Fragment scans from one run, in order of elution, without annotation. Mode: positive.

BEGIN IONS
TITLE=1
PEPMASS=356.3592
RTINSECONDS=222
59.0634 48
70.0641 2
88.1110 4
175.1188 3
249.1897 9
268.0015 8
298.3085 21
339.3457 11
356.3542 100
END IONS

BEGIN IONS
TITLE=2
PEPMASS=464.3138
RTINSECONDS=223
74.0984 15
171.1355 5
181.0229 8
423.3143 6
429.0950 5
447.2873 100
464.3170 28
END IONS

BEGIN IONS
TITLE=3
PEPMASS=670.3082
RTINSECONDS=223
409.0605 4
541.1513 19
597.2203 30
653.2822 100
653.3642 4
670.3096 18
END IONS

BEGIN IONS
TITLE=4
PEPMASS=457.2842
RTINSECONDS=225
155.0283 4
285.1581 6
289.0983 10
323.2233 25
337.2460 18
341.2302 5
341.2450 5
345.1612 16
355.2486 14
397.2869 21
401.2242 85
415.2983 16
416.2721 14
457.2867 100
END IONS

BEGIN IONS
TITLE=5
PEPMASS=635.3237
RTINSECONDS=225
163.1191 3
219.1732 7
271.1998 2
279.1137 2
305.0397 1
335.1737 1
361.0974 4
467.1386 6
523.1999 18
540.4138 1
549.2590 1
579.2631 24
590.9370 3
594.1406 1
626.9871 1
635.3254 100
END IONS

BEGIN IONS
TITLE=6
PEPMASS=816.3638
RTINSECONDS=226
133.0638 8
647.2482 4
665.2638 100
781.3112 11
781.3434 8
799.3325 33
816.3616 57
END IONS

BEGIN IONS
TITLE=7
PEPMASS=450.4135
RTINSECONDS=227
59.0625 100
60.0667 10
89.0619 6
133.0863 6
151.0960 13
347.3158 71
433.3856 27
450.4154 19
END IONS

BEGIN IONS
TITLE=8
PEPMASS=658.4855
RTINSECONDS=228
133.0661 3
133.0814 2
177.0900 22
459.2626 12
598.3038 1
598.3953 2
658.4853 100
END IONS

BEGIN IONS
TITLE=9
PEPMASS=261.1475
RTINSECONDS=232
56.9675 6
97.9953 9
98.9753 100
99.9789 25
101.0077 5
113.0600 6
139.0115 4
140.0019 14
141.0035 16
141.0414 7
158.0101 6
158.9961 30
159.0303 14
160.0013 26
160.0343 16
177.0065 9
177.0383 4
178.0143 12
200.0241 4
201.0263 7
201.0766 6
220.0486 10
END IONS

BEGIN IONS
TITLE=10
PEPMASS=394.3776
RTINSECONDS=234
57.0727 7
59.0628 60
71.0894 9
89.0585 7
113.1343 8
149.0219 73
150.0255 76
151.0284 100
152.0306 30
167.0334 8
168.0376 8
169.0429 16
170.0396 10
195.1232 56
281.1674 17
282.1700 9
334.3012 7
358.3110 12
359.2898 9
377.2666 22
377.3277 66
394.3774 51
END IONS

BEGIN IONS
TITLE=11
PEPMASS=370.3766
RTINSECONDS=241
59.0624 49
83.0852 6
95.0876 5
119.0821 9
131.0702 7
165.1041 4
227.1292 6
312.2713 4
312.3276 15
335.2565 6
353.2396 6
353.3402 100
370.3791 28
END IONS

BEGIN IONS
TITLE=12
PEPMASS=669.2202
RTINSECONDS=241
59.0619 19
59.0698 4
203.1383 8
219.1751 83
277.9508 18
279.0920 33
279.1011 22
413.2618 16
414.2638 16
440.8567 39
442.8355 22
456.9105 23
458.9295 17
482.7939 18
484.8428 18
504.9819 12
510.7387 24
544.9448 6
562.9465 13
652.3605 27
669.2241 100
END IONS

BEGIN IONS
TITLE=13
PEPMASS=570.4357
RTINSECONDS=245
133.0636 5
177.0908 59
371.2053 12
570.4375 100
END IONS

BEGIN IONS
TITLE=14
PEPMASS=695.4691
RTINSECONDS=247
59.0637 5
219.1740 81
242.1115 9
404.2151 5
413.2652 7
433.1210 5
460.2786 12
489.1768 9
579.5347 4
580.5356 100
678.4465 46
695.4733 77
END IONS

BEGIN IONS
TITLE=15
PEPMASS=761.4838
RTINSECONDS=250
179.1059 4
219.1741 85
744.4556 10
761.4822 100
END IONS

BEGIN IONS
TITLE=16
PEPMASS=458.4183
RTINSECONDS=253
88.1134 100
357.2722 12
397.2884 5
398.2981 17
416.3115 7
441.3142 12
458.4198 53
END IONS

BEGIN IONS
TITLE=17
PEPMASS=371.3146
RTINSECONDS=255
55.0599 7
59.0618 29
101.0622 18
111.0444 17
129.0543 83
147.0652 37
241.1789 39
259.1884 41
268.2729 5
268.9727 18
329.0910 8
355.0685 6
371.3093 100
END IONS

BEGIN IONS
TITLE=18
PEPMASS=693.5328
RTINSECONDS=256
59.0519 2
115.1170 2
173.1538 7
231.1939 6
322.2461 4
347.2480 2
413.2716 3
425.2431 1
467.2333 1
573.2540 2
631.1891 3
649.1767 3
649.2504 2
685.0115 13
691.2670 3
693.5297 100
END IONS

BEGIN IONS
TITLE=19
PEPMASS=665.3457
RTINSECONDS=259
119.0842 24
119.1002 3
133.0652 19
235.1409 4
235.1490 5
237.1626 26
279.1187 8
307.1212 6
411.1856 12
429.1866 17
436.8830 12
441.1855 8
478.9207 3
501.1833 3
531.2838 9
539.4451 3
545.2529 14
561.2598 5
603.2232 8
656.4982 8
663.1888 5
665.3446 100
END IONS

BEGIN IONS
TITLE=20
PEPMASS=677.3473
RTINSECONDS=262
59.0657 8
128.9557 1
269.2159 2
286.3101 3
354.8319 1
413.2680 1
466.9177 5
508.8958 4
512.9217 1
546.9520 6
555.2615 3
573.2101 6
617.1847 5
617.2846 3
633.1560 5
677.3451 100
END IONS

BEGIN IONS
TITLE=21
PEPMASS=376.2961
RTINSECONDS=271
57.0725 4
71.0867 4
88.1156 2
95.0876 7
172.9440 7
201.1474 20
214.9583 7
255.1510 4
256.9628 41
267.2718 12
274.9529 3
274.9729 15
316.0036 16
323.2093 4
341.1670 4
341.2273 24
341.2628 10
341.3053 34
359.2477 4
359.3180 20
374.2752 15
376.2950 100
END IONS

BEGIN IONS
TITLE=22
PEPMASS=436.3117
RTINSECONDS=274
98.9771 6
149.0240 23
256.9684 11
293.1720 8
374.2696 15
376.2868 100
391.2824 10
392.2713 5
394.2964 28
419.3232 32
419.3489 10
END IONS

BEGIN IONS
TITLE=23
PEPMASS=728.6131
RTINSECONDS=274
149.0225 35
167.0335 11
261.1458 6
279.1580 15
391.2841 100
END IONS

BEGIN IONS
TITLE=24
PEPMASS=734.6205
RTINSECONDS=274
285.1704 17
327.0775 7
344.3517 6
396.3933 14
397.2914 100
397.3143 23
397.3974 5
415.3041 31
415.3302 7
734.6281 89
END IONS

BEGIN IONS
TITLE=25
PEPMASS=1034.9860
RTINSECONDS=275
360.3260 100
413.2620 41
414.2740 41
643.2625 6
643.3019 30
643.4494 9
644.2997 20
644.3224 6
644.4460 9
661.2956 12
697.6639 36
END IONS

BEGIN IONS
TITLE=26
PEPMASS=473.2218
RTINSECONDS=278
147.0203 13
147.1167 4
165.0309 6
229.0019 5
305.0328 7
361.0955 14
417.1590 100
473.2215 37
END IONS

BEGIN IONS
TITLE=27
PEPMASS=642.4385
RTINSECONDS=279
119.0858 17
239.2357 9
385.2952 18
487.3398 15
505.3525 43
625.4062 100
642.4341 53
END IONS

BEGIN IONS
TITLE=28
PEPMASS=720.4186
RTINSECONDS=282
83.0870 1
100.1128 10
367.0970 1
452.1716 1
565.2393 1
621.3074 8
643.2936 2
660.2729 1
678.2515 1
698.2734 2
720.4109 100
END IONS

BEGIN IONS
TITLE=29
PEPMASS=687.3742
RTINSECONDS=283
627.3145 100
645.3253 74
646.2988 51
687.3655 7
END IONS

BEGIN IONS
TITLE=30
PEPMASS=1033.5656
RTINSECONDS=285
413.2632 48
643.2887 91
1033.5658 100
END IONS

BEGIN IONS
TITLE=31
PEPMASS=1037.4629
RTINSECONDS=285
399.2479 23
400.2532 9
417.1598 18
509.1894 4
565.2340 8
565.2561 14
621.3093 100
638.3275 9
643.2922 7
644.2927 4
871.2253 5
933.2209 6
975.2961 11
993.2598 17
1037.4614 69
END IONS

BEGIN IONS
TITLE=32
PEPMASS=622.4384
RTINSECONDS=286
215.1427 5
223.0519 18
224.0551 10
271.2059 8
272.2095 12
279.1147 15
280.1179 13
335.1776 12
336.1810 16
397.0594 5
398.0610 5
433.1530 5
434.1581 6
453.1226 17
454.1259 29
509.1853 37
510.1885 100
565.2469 13
566.2512 76
END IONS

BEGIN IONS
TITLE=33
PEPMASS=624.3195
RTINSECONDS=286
223.0528 2
224.0554 2
225.0568 1
271.2048 1
272.2072 2
279.1169 2
280.1171 2
335.1826 1
336.1781 2
337.1829 2
436.1658 1
453.1224 1
454.1262 3
455.1309 4
456.1316 4
510.1877 4
511.1910 14
512.1922 19
567.2538 6
568.2582 15
622.2947 2
624.3174 100
END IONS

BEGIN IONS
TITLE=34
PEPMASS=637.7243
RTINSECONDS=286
223.0520 5
279.1149 5
335.1771 6
453.1206 11
509.1833 31
565.2458 25
621.3090 100
END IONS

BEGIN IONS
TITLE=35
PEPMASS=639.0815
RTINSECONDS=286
223.0517 13
271.2055 7
279.1141 11
335.1768 11
336.1810 4
397.0584 4
453.1218 19
454.1247 7
509.1848 56
510.1884 28
565.2470 32
566.2505 23
621.3088 100
622.3135 99
END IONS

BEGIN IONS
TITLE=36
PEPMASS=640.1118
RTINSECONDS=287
223.0524 6
224.0535 5
279.1139 4
280.1177 5
336.1797 5
453.1219 5
454.1250 9
455.1269 4
509.1872 9
510.1891 30
511.1917 20
566.2506 21
567.2533 19
622.3126 81
623.3163 100
END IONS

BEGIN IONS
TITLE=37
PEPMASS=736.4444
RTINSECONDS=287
116.1429 44
509.1758 3
566.2568 6
621.3049 5
622.3220 5
623.3182 19
700.2477 3
736.4413 100
END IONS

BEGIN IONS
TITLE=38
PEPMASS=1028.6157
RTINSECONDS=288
565.2488 7
621.3094 100
638.3347 33
1028.6085 10
END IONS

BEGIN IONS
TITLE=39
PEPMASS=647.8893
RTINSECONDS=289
215.1454 9
223.0516 24
241.0553 8
243.1738 4
271.2121 28
279.1156 18
297.1275 11
321.0323 5
335.1787 19
397.0525 12
433.1599 6
433.1783 4
453.1252 65
479.8091 12
509.1843 100
565.2465 20
621.3064 92
END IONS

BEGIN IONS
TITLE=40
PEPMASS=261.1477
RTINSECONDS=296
98.9771 100
99.9762 40
116.9838 11
140.0018 20
140.9646 16
141.0199 16
158.9950 34
159.0330 13
160.0021 25
160.0316 8
200.0585 9
201.0269 14
END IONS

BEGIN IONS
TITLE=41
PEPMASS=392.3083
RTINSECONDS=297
149.0233 100
150.0265 52
167.0336 14
168.0363 7
280.1611 7
END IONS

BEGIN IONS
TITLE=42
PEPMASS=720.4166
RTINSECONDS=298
100.1144 30
149.0277 4
313.1287 6
313.1524 15
391.2835 3
660.2770 13
720.4097 100
END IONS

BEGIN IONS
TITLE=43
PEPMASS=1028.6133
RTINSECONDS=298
279.1592 4
391.2848 40
509.1860 4
565.2438 6
621.3088 100
638.3408 42
1028.6078 25
END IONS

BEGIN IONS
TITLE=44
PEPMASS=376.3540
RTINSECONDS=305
98.9779 4
201.1498 3
256.9634 23
267.2625 3
267.2773 4
274.9790 9
341.2224 1
341.2341 10
341.3057 34
359.2439 3
359.3041 2
359.3202 6
376.3569 100
END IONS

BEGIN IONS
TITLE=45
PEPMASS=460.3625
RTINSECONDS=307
57.0738 5
119.0865 4
127.1077 5
271.1877 44
299.1851 7
299.2226 100
327.2570 49
355.2838 42
363.3183 7
460.3577 78
END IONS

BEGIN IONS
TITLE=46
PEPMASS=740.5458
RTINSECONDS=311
88.1139 16
350.3383 100
413.2660 10
413.2803 5
653.1588 7
END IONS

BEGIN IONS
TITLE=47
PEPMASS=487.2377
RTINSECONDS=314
147.0183 8
165.0318 4
229.0057 5
320.9084 11
339.0551 8
361.0911 7
417.1574 100
487.2362 39
END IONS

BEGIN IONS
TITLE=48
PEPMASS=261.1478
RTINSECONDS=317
98.9758 100
99.9766 20
100.9701 5
116.9939 15
140.0004 14
140.0064 6
141.0052 34
157.0257 10
158.9993 7
159.0325 14
160.0009 13
160.0375 58
244.1733 8
END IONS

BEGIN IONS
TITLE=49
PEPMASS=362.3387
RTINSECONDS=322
57.0710 5
127.1112 9
172.9433 4
201.1475 33
229.1741 3
327.2126 4
327.2529 59
327.2790 4
362.3352 100
END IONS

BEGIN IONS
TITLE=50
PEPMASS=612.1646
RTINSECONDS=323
207.0290 8
221.0821 5
223.0632 32
265.0275 5
267.0072 5
281.0507 73
297.0811 63
299.0596 14
355.0667 100
371.1044 9
373.0973 4
595.1452 57
595.3474 16
612.1693 97
END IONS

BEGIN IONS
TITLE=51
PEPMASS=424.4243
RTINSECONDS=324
59.0635 100
89.0589 8
149.0233 6
239.1462 32
407.3475 19
END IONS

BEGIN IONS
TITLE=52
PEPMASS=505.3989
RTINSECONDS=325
59.0631 82
505.3995 100
END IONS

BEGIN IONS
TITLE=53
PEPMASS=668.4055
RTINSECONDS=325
159.0792 7
163.1131 5
215.1413 8
231.0828 7
253.1234 13
271.2064 5
483.1928 4
539.2626 4
595.3221 44
651.3786 100
668.4106 14
END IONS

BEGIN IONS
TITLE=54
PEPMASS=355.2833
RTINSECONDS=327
57.0744 10
127.1128 2
128.9509 2
152.0676 3
155.1377 1
271.9427 1
338.3366 1
338.3509 4
355.2843 100
END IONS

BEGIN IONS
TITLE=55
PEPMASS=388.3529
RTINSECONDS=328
57.0724 2
101.0602 3
129.0529 7
147.0639 1
259.1868 13
371.2255 7
371.3107 29
371.3269 8
388.3509 100
END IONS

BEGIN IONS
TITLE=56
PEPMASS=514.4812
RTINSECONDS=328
88.1124 100
89.0808 5
100.1182 10
355.2814 43
454.3535 11
454.3791 35
END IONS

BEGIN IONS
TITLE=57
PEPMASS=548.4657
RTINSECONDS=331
102.1287 100
105.0011 6
451.3400 8
451.3880 8
468.3921 20
475.3103 5
489.2433 17
507.2611 5
531.3831 15
531.4094 43
548.4662 47
END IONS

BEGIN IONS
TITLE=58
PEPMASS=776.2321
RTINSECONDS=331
223.0619 5
266.9986 4
281.0490 10
297.0816 5
299.0595 5
341.0198 14
355.0688 37
359.0309 3
371.0990 45
389.1036 3
415.0337 4
429.0847 17
445.1176 20
503.1024 13
519.1401 8
741.1910 12
776.2340 100
END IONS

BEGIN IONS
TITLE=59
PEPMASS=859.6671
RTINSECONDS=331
184.0718 9
413.2644 54
469.3284 57
859.6574 100
END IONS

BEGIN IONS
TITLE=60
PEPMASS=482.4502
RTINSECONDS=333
89.0612 5
133.0851 8
252.2673 8
264.2682 100
282.2775 13
283.1757 25
441.2972 8
446.4365 6
464.4465 78
465.3801 16
482.4515 12
END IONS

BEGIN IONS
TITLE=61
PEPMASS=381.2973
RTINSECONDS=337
172.9505 2
260.9553 24
278.9716 7
321.0106 3
364.3145 5
381.2934 100
END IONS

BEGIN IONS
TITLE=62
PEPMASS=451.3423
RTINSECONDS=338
59.0629 100
59.0710 39
60.0629 7
60.0692 36
451.3401 29
END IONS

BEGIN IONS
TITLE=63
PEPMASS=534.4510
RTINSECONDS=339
88.1129 100
439.1326 11
534.4500 64
END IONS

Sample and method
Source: Homo sapiens
Sample: material: vitreous body; method: positive mode; clinical group: epiretinal membrane
Title: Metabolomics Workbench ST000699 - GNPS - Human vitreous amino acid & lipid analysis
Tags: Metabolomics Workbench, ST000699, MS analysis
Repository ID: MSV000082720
